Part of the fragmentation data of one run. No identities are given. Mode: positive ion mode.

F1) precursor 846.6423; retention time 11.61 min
317.876 <8>
569.273 <7>
775.593 <9>
776.583 <10>
777.425 <5>
777.601 <6>
780.570 <6>
846.646 <100>

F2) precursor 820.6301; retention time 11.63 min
158.964 <6>
216.922 <6>
262.252 <9>
295.895 <5>
817.580 <6>
820.628 <100>

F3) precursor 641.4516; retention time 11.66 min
233.077 <100>
234.080 <8>
283.274 <4>
295.911 <3>
639.512 <3>
641.450 <82>

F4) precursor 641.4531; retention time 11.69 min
233.076 <100>
234.078 <13>
235.092 <3>
641.452 <82>

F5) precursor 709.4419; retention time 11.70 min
233.076 <38>
234.080 <2>
551.327 <3>
607.393 <4>
641.453 <100>
642.457 <49>
643.461 <8>
644.459 <2>
664.467 <2>
709.440 <14>

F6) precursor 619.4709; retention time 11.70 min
211.068 <3>
211.095 <60>
212.100 <3>
373.963 <3>
393.972 <6>
413.972 <3>
415.973 <4>
455.992 <3>
475.992 <6>
477.988 <8>
540.006 <19>
558.006 <6>
616.582 <3>
619.469 <100>

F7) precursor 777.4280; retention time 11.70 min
233.077 <34>
255.057 <3>
641.452 <100>
642.456 <52>
643.463 <13>
709.438 <9>
710.437 <3>
773.559 <4>
774.576 <4>
775.583 <21>
777.425 <20>

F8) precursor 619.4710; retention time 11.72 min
211.094 <46>
212.097 <8>
393.972 <7>
413.974 <7>
475.990 <10>
477.987 <12>
540.003 <45>
558.014 <10>
619.469 <100>

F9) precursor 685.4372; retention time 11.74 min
685.437 <100>

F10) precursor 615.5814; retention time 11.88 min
368.953 <4>
615.581 <100>

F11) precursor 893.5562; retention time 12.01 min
216.923 <3>
539.242 <100>
540.243 <38>
541.253 <6>
611.280 <3>
615.259 <21>
616.262 <10>
757.572 <7>
889.564 <4>
890.510 <4>
890.547 <5>
890.590 <5>
893.558 <29>

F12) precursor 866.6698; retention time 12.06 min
158.964 <6>
226.952 <7>
533.250 <18>
534.258 <3>
592.271 <16>
593.275 <25>
594.281 <9>
863.496 <13>
864.486 <8>
866.672 <100>

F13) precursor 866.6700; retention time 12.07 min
158.961 <3>
226.952 <7>
533.253 <6>
592.269 <10>
593.272 <12>
863.489 <8>
864.499 <4>
866.670 <100>

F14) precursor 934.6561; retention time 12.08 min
226.950 <8>
863.494 <14>
864.497 <5>
866.670 <100>
867.668 <60>
868.677 <11>
869.683 <6>

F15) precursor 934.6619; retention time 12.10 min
226.950 <4>
863.495 <8>
864.514 <4>
866.672 <100>
867.673 <52>
868.674 <10>
931.621 <4>

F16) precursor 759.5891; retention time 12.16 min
295.897 <6>
317.878 <6>
349.204 <6>
350.200 <6>
351.213 <34>
352.216 <8>
353.231 <8>
450.853 <5>
756.570 <6>
757.490 <5>
757.575 <27>
759.589 <100>

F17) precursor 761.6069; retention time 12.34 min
90.976 <5>
226.954 <5>
317.877 <5>
351.215 <32>
352.223 <5>
353.229 <23>
354.235 <5>
447.849 <6>
758.578 <10>
758.621 <8>
759.590 <100>
761.608 <60>

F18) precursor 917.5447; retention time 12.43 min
517.224 <9>
535.235 <12>
551.231 <8>
552.240 <22>
553.246 <13>
579.227 <14>
580.216 <7>
595.255 <6>
611.257 <5>
621.237 <21>
622.235 <7>
639.246 <100>
640.253 <44>
641.252 <6>
761.595 <5>
848.641 <7>
849.666 <6>
889.557 <5>
899.529 <26>
900.542 <14>
901.551 <6>
917.540 <17>

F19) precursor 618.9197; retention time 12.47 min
195.972 <28>
237.979 <16>
368.955 <13>
393.969 <24>
413.972 <13>
415.967 <14>
475.989 <22>
477.993 <39>
540.004 <100>
558.012 <24>
615.576 <27>
616.579 <37>

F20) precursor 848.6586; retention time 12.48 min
541.934 <8>
848.659 <100>

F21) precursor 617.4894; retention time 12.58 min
152.958 <16>
209.117 <40>
295.896 <18>
368.954 <20>
415.971 <16>
540.008 <45>
615.583 <100>
617.484 <52>

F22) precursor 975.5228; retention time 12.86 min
553.222 <100>
554.222 <37>
555.231 <6>
575.203 <15>
576.204 <6>
597.209 <9>
598.219 <4>
629.237 <56>
630.243 <26>
633.200 <5>
651.215 <4>
907.537 <82>
908.540 <60>
909.544 <17>
910.550 <4>
929.512 <11>
930.526 <9>

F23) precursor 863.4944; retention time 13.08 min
226.953 <7>
329.027 <4>
583.254 <16>
584.251 <8>
605.238 <4>
607.254 <10>
609.270 <5>
610.273 <4>
641.517 <10>
861.478 <49>
863.494 <100>

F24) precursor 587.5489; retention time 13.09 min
368.951 <3>
587.548 <100>

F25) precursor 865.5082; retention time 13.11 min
184.887 <2>
270.988 <3>
381.299 <2>
583.250 <15>
584.256 <5>
605.232 <6>
606.248 <2>
607.252 <9>
609.265 <10>
610.273 <6>
639.495 <3>
641.509 <9>
642.515 <5>
643.521 <2>
861.475 <16>
862.481 <40>
863.492 <93>
865.507 <100>

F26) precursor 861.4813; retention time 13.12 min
226.953 <2>
270.980 <2>
329.030 <2>
583.252 <15>
584.259 <5>
585.244 <2>
605.237 <8>
607.249 <3>
608.257 <2>
609.271 <6>
639.498 <2>
641.509 <3>
735.456 <2>
794.518 <2>
861.480 <100>

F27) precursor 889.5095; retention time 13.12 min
200.950 <5>
216.928 <6>
605.232 <7>
606.236 <7>
607.256 <7>
609.265 <6>
887.491 <50>
889.508 <100>

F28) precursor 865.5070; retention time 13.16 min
158.962 <6>
200.950 <4>
226.949 <19>
320.866 <13>
362.922 <7>
388.849 <20>
430.914 <4>
456.840 <11>
472.906 <4>
524.826 <7>
583.249 <6>
607.250 <5>
609.265 <8>
624.871 <5>
641.512 <6>
861.473 <9>
862.482 <25>
863.493 <52>
865.508 <100>

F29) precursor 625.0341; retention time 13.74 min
393.971 <2>
455.986 <2>
475.994 <2>
477.989 <5>
540.006 <10>
558.017 <4>
622.029 <100>
623.032 <17>

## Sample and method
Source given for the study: food metagenome
Acquired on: maXis
Preparation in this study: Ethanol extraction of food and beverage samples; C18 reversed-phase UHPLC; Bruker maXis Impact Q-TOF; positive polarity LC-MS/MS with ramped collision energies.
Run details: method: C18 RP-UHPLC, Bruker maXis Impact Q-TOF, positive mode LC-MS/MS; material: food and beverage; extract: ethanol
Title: Global Foodomics dataset 3500
Tags: food
